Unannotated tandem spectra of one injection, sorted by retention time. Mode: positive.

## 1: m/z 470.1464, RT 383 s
119.083,11 121.063,11 131.085,10 143.080,10 175.041,12 213.053,16 229.086,31 243.104,20 245.082,19 245.124,10 259.100,11 282.080,10 347.229,11 380.112,15 387.169,11 397.278,13 453.149,11 470.150,100

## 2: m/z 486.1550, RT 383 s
203.072,55 204.079,8 211.122,9 216.066,7 217.089,6 229.083,10 243.102,10 244.062,50 245.083,62 246.091,8 251.068,7 259.094,21 261.180,8 272.055,72 273.065,100 274.068,24 483.184,16 486.154,53

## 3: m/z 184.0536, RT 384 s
84.043,18 97.968,12 124.039,20 131.975,11 141.030,18 147.041,20 152.032,43 157.063,12 159.972,18 161.035,35 163.031,25 165.103,14 169.033,14 169.055,34 170.043,100 173.051,20 179.046,31 179.955,14

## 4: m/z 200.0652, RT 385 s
89.965,20 126.030,23 142.100,21 157.066,47 158.003,53 169.821,21 169.974,21 171.121,18 172.039,19 176.041,19 176.982,63 177.052,95 178.051,19 185.048,69 186.053,20 194.054,36 198.077,20 200.061,100

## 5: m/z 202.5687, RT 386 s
107.972,9 128.062,9 147.118,11 149.101,7 155.085,8 159.037,14 165.072,15 168.058,19 177.050,100 177.229,7 178.052,7 186.055,62 187.060,8 189.059,43 191.066,11 193.061,10 199.074,7 200.065,26

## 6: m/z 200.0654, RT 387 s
125.002,13 159.050,24 167.025,20 171.033,18 171.082,20 175.968,27 176.010,19 176.981,20 177.019,15 177.053,90 180.031,15 182.067,47 183.080,35 185.046,44 186.057,43 189.061,24 198.061,14 200.065,100

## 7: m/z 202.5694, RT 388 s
107.973,9 152.034,6 155.038,9 155.088,18 160.058,8 168.048,10 169.046,6 171.085,8 177.051,100 182.070,8 183.084,9 186.055,29 189.057,37 193.066,7 196.015,6 199.076,14 200.066,43 201.005,6

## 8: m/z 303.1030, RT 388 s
155.084,7 167.082,9 171.084,7 182.077,7 211.078,15 227.071,20 242.097,7 243.107,14 244.105,7 259.101,18 266.071,8 271.098,11 272.024,7 272.080,9 280.091,49 281.078,12 289.091,100 303.101,9

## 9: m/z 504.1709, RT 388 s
189.056,20 201.055,8 205.051,7 213.055,7 229.083,10 243.101,43 245.085,12 259.100,15 265.084,100 266.089,11 283.096,19 289.089,7 310.107,8 338.106,11 392.130,10 393.121,9 487.169,7 504.167,33

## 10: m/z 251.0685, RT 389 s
119.087,12 131.086,8 155.140,10 156.985,11 159.031,10 178.167,8 188.040,10 188.971,9 198.120,17 216.968,10 218.058,8 226.021,10 230.936,14 234.774,9 239.068,8 239.142,8 241.965,14 251.069,100

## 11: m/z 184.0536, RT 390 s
101.932,31 113.060,22 113.966,29 115.979,29 126.979,32 137.966,30 138.090,35 141.958,87 142.047,62 155.085,28 159.971,25 161.038,69 169.050,28 170.044,84 170.073,40 179.045,100 180.011,24 182.051,27

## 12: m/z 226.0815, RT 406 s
115.060,14 131.047,35 142.078,27 155.085,15 157.068,13 172.057,15 175.039,83 184.970,27 185.060,51 187.040,35 202.985,20 203.066,55 211.074,18 212.072,100 213.051,88 214.064,99 219.077,15 224.074,36

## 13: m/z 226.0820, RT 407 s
131.052,43 154.030,21 159.043,34 171.045,24 173.059,43 175.038,57 185.063,34 187.036,25 199.041,44 203.068,49 210.054,22 211.077,27 212.075,77 213.056,35 214.064,100 215.079,31 221.071,36 224.075,41

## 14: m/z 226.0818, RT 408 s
115.053,15 131.044,34 141.070,19 147.044,30 160.979,21 169.067,29 175.041,74 185.063,40 187.040,32 189.056,17 190.068,16 199.078,18 203.069,24 211.077,35 212.073,55 213.053,100 214.065,31 214.760,19

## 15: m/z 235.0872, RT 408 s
117.993,7 131.048,10 144.031,11 168.971,9 175.027,9 187.009,11 189.067,18 194.061,15 203.067,100 204.078,9 209.065,9 212.072,55 212.960,6 213.925,6 219.064,9 221.074,22 224.083,17 226.068,11

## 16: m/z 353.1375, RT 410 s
121.104,16 175.038,11 204.109,8 219.170,10 233.088,30 251.064,26 252.064,10 275.147,9 284.058,11 285.059,8 298.072,12 307.079,10 321.091,15 322.038,9 324.090,21 339.120,15 349.059,20 353.133,100

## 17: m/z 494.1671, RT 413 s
229.078,3 245.072,3 246.065,10 251.041,4 251.068,23 252.067,6 265.083,81 266.086,13 267.099,5 273.067,3 275.072,5 281.078,5 285.104,3 323.094,4 386.106,4 491.181,5 492.171,6 494.165,100

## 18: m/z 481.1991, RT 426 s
83.052,8 121.100,10 161.137,8 185.052,8 229.089,20 236.106,18 251.068,100 252.071,26 254.121,17 257.082,8 269.084,44 270.081,8 277.105,8 381.149,12 392.145,8 459.117,9 461.081,8 481.199,83

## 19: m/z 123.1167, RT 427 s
81.064,6 88.026,9 94.073,5 107.059,5 113.959,4 123.119,100

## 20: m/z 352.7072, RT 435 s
121.102,15 159.035,17 171.099,15 177.045,15 179.036,29 195.058,26 233.082,100 251.092,15 263.108,17 308.937,16 314.682,16 319.094,32 321.069,20 323.193,39 323.693,19 331.049,19 349.061,32 351.131,60

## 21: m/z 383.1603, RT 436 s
119.083,4 134.060,100 135.064,7 147.118,5 152.069,13 174.127,3 177.045,4 187.077,10 195.055,6 218.117,53 219.124,7 232.097,6 314.181,7 314.687,7 323.190,9 351.273,4 381.278,5 383.157,53

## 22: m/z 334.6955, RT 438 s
95.088,20 98.974,19 119.085,18 147.116,37 159.036,21 177.044,34 195.054,100 199.150,16 219.052,20 243.137,24 252.138,20 263.151,19 272.155,36 294.172,17 314.184,92 314.683,16 323.190,90 323.687,50

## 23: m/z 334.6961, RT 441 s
95.084,29 121.100,22 127.007,20 133.101,40 135.117,19 147.116,40 159.035,26 177.044,50 195.054,98 234.127,20 252.139,28 263.150,32 305.173,28 314.184,33 314.680,32 323.189,100 323.690,42 332.193,24

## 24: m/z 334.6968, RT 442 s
98.972,13 112.992,23 147.116,39 149.012,19 159.031,31 171.078,13 177.042,46 189.163,16 195.054,95 219.059,21 238.182,13 252.137,19 263.155,28 290.160,16 294.170,19 314.182,26 316.156,15 323.190,100

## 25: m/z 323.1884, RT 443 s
95.084,13 177.041,30 195.035,16 195.056,16 201.168,16 202.123,100 203.125,23 203.179,20 242.084,21 266.127,15 271.089,14 272.138,15 281.077,83 288.722,14 299.094,19 309.860,15 314.181,19 323.192,69

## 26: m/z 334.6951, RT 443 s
123.113,22 133.102,30 157.016,21 159.033,23 195.054,90 213.103,20 263.154,29 269.146,30 272.158,25 281.146,26 288.146,21 290.172,28 294.170,21 314.182,98 314.685,37 323.187,100 323.690,32 332.201,31

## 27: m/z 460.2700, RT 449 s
107.085,11 119.085,10 183.042,11 202.052,11 230.113,8 231.180,8 254.118,13 305.100,7 335.254,62 336.264,9 355.191,33 379.186,12 380.115,8 397.109,10 397.199,67 398.205,10 415.210,100 416.214,31

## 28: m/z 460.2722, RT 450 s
161.135,42 173.132,17 179.083,19 229.083,19 230.097,28 243.098,17 245.116,17 278.987,16 313.140,27 335.144,23 335.260,100 336.259,32 367.186,21 397.202,69 415.208,89 416.215,22 419.207,18 457.198,22

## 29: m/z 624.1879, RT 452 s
201.043,8 217.047,6 227.072,7 231.064,7 232.074,7 233.083,7 235.058,7 244.060,17 272.058,68 273.063,40 274.069,7 352.134,6 353.136,6 365.142,5 549.178,6 622.018,12 622.213,8 624.189,100

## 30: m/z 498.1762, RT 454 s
251.071,9 267.095,10 268.057,5 272.055,4 280.096,4 282.078,7 284.055,6 308.094,6 336.087,5 340.117,5 350.067,4 380.071,7 380.116,8 381.116,4 422.086,4 452.138,16 453.132,5 498.177,100

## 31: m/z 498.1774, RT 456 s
159.115,4 251.069,6 267.095,10 268.058,6 268.107,5 268.173,5 282.079,4 284.054,6 308.087,4 309.095,4 323.120,8 350.077,4 352.090,4 380.112,11 396.114,4 452.137,18 468.129,4 498.175,100

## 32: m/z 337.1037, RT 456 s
94.077,14 121.101,9 151.038,10 159.039,10 169.121,10 182.082,10 259.038,9 267.069,8 267.154,10 277.045,9 293.077,9 295.061,10 312.904,11 313.229,16 315.187,12 315.695,18 335.130,17 337.101,100

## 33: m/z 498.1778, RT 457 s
189.059,12 229.093,12 245.119,9 265.084,10 267.101,34 269.084,11 285.108,11 310.072,11 324.091,11 338.108,10 340.113,10 380.114,16 381.120,14 452.138,13 495.218,11 496.192,16 496.246,13 498.175,100

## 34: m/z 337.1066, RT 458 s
97.102,9 123.115,8 139.118,10 156.995,9 159.035,9 173.096,9 207.125,16 215.064,10 254.052,8 278.334,8 285.158,10 289.082,9 289.150,13 306.189,10 306.686,12 315.189,25 315.695,8 337.107,100

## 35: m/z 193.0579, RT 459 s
119.085,28 122.105,30 128.063,37 133.021,29 134.953,27 142.074,28 152.034,42 152.077,33 152.106,47 164.043,37 170.033,42 181.005,30 185.066,32 187.060,38 190.061,54 190.111,42 191.053,75 193.057,100

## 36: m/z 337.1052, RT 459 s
111.101,14 133.102,16 165.029,11 173.069,13 179.042,15 191.055,11 210.926,13 220.116,11 233.075,11 235.161,13 257.085,13 267.140,12 273.135,17 310.068,17 312.899,21 316.193,18 325.170,11 337.104,100

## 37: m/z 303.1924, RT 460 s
145.102,9 199.076,9 203.177,18 204.182,9 219.867,11 256.104,16 259.094,15 259.961,9 260.125,12 261.112,9 267.060,8 268.121,8 271.095,9 281.061,9 290.075,19 291.113,8 293.069,9 303.194,100

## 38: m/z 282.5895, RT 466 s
131.049,2 177.050,2 189.056,5 210.066,5 211.075,3 225.096,3 262.076,25 263.079,3 271.082,100 272.082,7 273.080,2 280.086,26 281.086,3

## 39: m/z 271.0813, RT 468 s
159.038,4 168.047,10 177.049,4 182.075,6 188.048,4 210.069,7 234.059,4 243.113,4 255.059,4 256.063,4 260.065,4 261.066,4 262.011,5 262.077,22 262.123,3 263.077,6 269.033,4 271.083,100

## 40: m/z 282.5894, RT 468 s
131.051,2 168.048,3 177.051,3 182.077,2 189.057,7 225.090,2 261.060,2 262.077,30 271.082,100 271.272,2 272.084,6 280.086,34 281.086,7

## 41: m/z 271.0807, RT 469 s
131.042,4 154.078,4 155.085,6 159.044,9 167.088,5 172.048,5 173.050,5 175.055,4 181.063,5 183.083,6 195.078,8 198.063,4 210.068,14 222.952,4 256.057,6 262.079,28 264.072,4 271.080,100

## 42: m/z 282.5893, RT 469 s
131.047,3 165.068,4 167.082,2 168.045,7 177.052,5 182.068,6 183.078,2 186.053,3 189.053,4 197.100,4 210.067,5 225.090,4 262.075,31 265.061,2 271.081,100 272.079,4 280.087,34 281.083,3

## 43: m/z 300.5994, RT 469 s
165.070,3 167.092,4 182.072,3 183.082,5 185.060,3 186.057,5 197.097,3 210.068,4 211.074,3 243.105,4 262.076,37 262.251,3 271.084,47 280.053,3 280.085,45 280.316,3 289.092,100 298.096,6

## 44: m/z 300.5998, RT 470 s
155.087,5 159.040,9 165.070,5 168.046,16 177.048,7 182.076,11 187.047,4 189.056,3 210.072,4 225.092,6 227.067,3 262.006,3 262.077,42 271.082,40 272.078,5 280.086,89 287.092,5 289.091,100

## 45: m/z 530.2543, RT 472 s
159.043,17 189.057,70 190.062,21 203.071,26 229.088,10 255.107,18 257.078,11 258.081,24 259.077,11 283.130,25 286.069,26 287.078,13 377.106,10 463.319,11 485.199,100 486.207,28 528.166,53 530.260,15

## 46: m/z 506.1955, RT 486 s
95.085,8 159.032,8 195.050,8 203.181,13 217.082,9 221.193,9 229.084,8 251.069,13 259.100,8 265.086,43 281.082,15 299.082,13 319.038,11 361.188,8 379.214,17 434.195,8 471.179,9 506.192,100

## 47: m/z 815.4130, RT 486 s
265.083,13 266.087,3 493.162,100 494.166,25 495.168,7

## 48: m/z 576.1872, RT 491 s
81.031,2 181.051,3 243.172,4 308.092,1 322.106,2 340.119,1 345.242,11 346.243,3 347.252,2 349.144,2 474.117,1 488.135,7 489.137,2 504.165,3 546.144,1 561.162,1 573.420,1 576.186,100

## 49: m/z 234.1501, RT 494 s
111.088,13 119.071,8 120.056,10 147.060,9 148.082,9 162.103,8 166.069,9 166.090,14 174.092,13 178.084,20 185.051,11 188.106,22 192.112,9 203.129,13 207.026,12 211.983,11 231.149,9 234.152,100

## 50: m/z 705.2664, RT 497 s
153.055,15 171.118,30 179.034,100 193.050,94 194.046,14 299.091,78 299.130,67 300.134,19 313.114,17 338.113,20 396.046,16 419.189,74 420.189,22 435.146,16 554.227,19 585.208,70 586.215,55 705.276,66

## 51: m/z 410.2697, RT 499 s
86.022,6 107.049,4 121.028,34 161.129,3 164.072,19 165.073,4 177.052,4 180.065,100 181.065,4 218.093,2 248.129,6 285.045,3 342.112,3 345.237,4 379.207,3 385.678,3 405.134,3 410.268,94

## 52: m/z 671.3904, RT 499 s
125.057,7 243.172,19 244.176,7 271.095,3 327.153,5 345.240,100 346.244,42 347.249,6 349.141,27 350.147,7 367.153,5 368.151,4 379.219,3 386.274,3 413.208,5 441.202,3 470.089,3 618.138,4

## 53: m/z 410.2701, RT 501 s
86.024,4 96.081,2 121.028,13 122.035,4 161.136,5 162.055,3 164.072,13 180.066,75 181.069,7 195.055,3 220.170,3 248.128,5 327.144,3 342.203,5 343.206,3 351.157,3 380.225,4 410.271,100

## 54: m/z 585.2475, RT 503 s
189.056,100 215.071,23 220.112,17 273.064,12 274.065,16 281.116,27 345.240,25 358.202,59 359.206,11 377.098,11 389.104,11 464.186,11 483.185,86 484.189,32 582.194,19 582.224,11 583.212,13 583.265,19

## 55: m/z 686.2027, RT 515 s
464.109,4 465.121,3 469.116,3 480.109,4 494.162,3 508.092,3 521.109,4 538.154,23 539.159,8 548.127,3 566.067,3 566.148,12 567.146,7 628.169,3 658.203,20 659.212,14 660.203,3 686.200,100

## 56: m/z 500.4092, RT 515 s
135.115,3 156.098,3 187.039,3 188.949,3 189.056,7 203.068,5 205.050,5 217.050,5 217.086,3 228.186,3 241.196,3 243.102,24 259.097,42 260.034,3 260.103,5 281.078,3 441.373,7 500.411,100

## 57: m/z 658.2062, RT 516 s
120.929,2 245.112,2 325.146,2 337.097,3 344.090,2 403.187,18 404.193,3 424.082,3 494.169,2 508.114,3 538.149,10 538.316,2 539.149,6 547.802,2 611.354,2 654.619,2 656.245,3 658.208,100

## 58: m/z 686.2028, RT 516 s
189.166,3 281.078,4 329.984,4 464.109,3 478.114,4 533.121,3 533.458,4 539.166,4 566.140,10 567.152,3 588.722,3 591.960,3 645.758,4 658.160,5 658.211,13 659.213,8 660.224,3 686.202,100

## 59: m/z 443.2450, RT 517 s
327.162,5 343.225,7 355.151,5 355.190,9 356.200,5 387.111,5 397.199,25 398.203,12 400.184,12 400.688,6 403.189,100 404.193,23 409.184,17 409.687,10 410.188,9 418.190,8 418.699,5 443.241,19

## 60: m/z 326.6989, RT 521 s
145.100,36 147.114,30 159.035,22 177.046,47 187.160,17 195.023,22 195.054,45 201.166,18 213.055,18 239.072,17 241.049,18 261.102,17 271.098,38 279.164,30 285.113,24 306.187,100 306.685,22 315.187,46

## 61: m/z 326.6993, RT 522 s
121.103,19 133.108,30 147.116,17 159.034,21 177.047,41 195.054,54 227.071,19 239.068,29 255.153,18 264.157,24 271.099,35 279.111,20 279.158,22 297.117,36 306.188,100 306.682,36 315.188,38 317.701,18

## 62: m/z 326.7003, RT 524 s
95.087,34 159.031,44 173.134,33 177.046,90 195.054,93 227.078,32 249.097,38 257.038,32 259.095,32 262.118,30 264.156,58 271.102,64 273.167,35 279.164,39 297.843,31 306.187,100 306.684,67 315.192,78

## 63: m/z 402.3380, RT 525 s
81.070,45 111.080,59 119.086,41 129.080,30 151.110,68 159.119,50 161.131,42 163.152,65 165.127,44 177.103,27 177.134,66 189.054,100 190.046,28 195.144,98 240.204,59 253.127,27 268.186,28 402.337,41

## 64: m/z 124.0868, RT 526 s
84.960,8 124.088,100

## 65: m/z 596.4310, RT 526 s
83.050,22 119.087,15 135.117,26 141.023,17 215.145,19 222.091,14 295.883,11 319.241,27 337.096,17 417.312,13 493.331,25 494.324,23 537.393,100 538.413,23 539.401,14 545.305,17 573.308,27 591.313,11

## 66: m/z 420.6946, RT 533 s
363.194,3 366.143,2 387.116,3 388.673,3 394.162,2 400.187,15 400.686,6 409.094,2 409.187,100 409.395,2 409.690,50 410.190,13 410.689,4 411.183,3 418.192,18 418.693,12 419.187,7 420.697,8

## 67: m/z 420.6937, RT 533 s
229.091,5 333.147,3 363.199,4 366.039,3 366.131,7 379.832,4 395.204,5 400.178,12 407.815,4 409.187,100 409.687,67 410.189,19 410.681,5 418.185,20 418.663,4 418.697,4 419.159,8 420.698,16

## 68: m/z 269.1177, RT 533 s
97.101,15 109.065,11 186.077,18 200.058,17 209.065,25 210.083,18 213.068,16 214.092,18 219.086,25 225.824,12 228.089,68 237.099,69 238.100,12 246.100,19 248.838,17 249.109,43 258.111,15 260.111,100

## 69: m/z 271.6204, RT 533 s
207.063,7 209.064,6 210.079,7 212.076,7 214.095,9 216.072,13 219.087,26 228.093,100 235.101,6 237.097,67 238.101,7 246.106,17 248.821,8 249.105,34 258.114,30 260.113,37 261.111,9 269.120,17

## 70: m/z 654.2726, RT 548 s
163.042,6 243.102,5 265.085,5 268.059,5 310.068,5 310.107,15 338.102,34 339.105,13 340.103,4 370.816,4 403.181,5 435.150,4 452.247,4 461.139,4 552.207,6 570.202,8 604.741,4 654.271,100

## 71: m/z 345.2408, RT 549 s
81.032,25 85.068,11 121.102,12 125.055,30 135.120,19 163.125,12 183.039,11 203.184,35 243.173,35 262.876,12 271.907,10 280.911,13 284.076,14 307.127,11 322.114,13 325.261,14 331.885,11 345.238,100

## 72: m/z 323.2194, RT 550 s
172.978,12 185.129,8 199.170,18 204.134,8 210.002,8 215.019,9 229.089,34 230.935,8 232.937,12 251.925,12 254.119,10 257.014,15 281.079,32 281.952,9 282.110,12 299.099,10 302.175,12 323.218,100

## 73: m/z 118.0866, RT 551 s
116.972,10 117.047,5 117.959,14 117.978,14 118.061,6 118.087,100

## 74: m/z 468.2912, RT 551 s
109.095,12 168.084,13 181.093,26 183.042,15 196.115,48 243.110,23 252.176,100 253.175,28 331.222,19 339.286,23 340.291,16 412.172,11 412.233,28 413.229,45 421.008,13 465.307,12 466.321,14 468.292,80

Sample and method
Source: Citrus sinensis
Instrument: maXis 4G
Study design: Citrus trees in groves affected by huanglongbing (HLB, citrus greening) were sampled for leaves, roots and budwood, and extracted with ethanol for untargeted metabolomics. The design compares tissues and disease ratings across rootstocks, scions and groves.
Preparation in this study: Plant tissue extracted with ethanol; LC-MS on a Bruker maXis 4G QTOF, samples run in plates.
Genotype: rootstock: Sour Orange
Strain: Parson Brown
Material: Roots
Health: Sick
Hlb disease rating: 4.5
Dataset: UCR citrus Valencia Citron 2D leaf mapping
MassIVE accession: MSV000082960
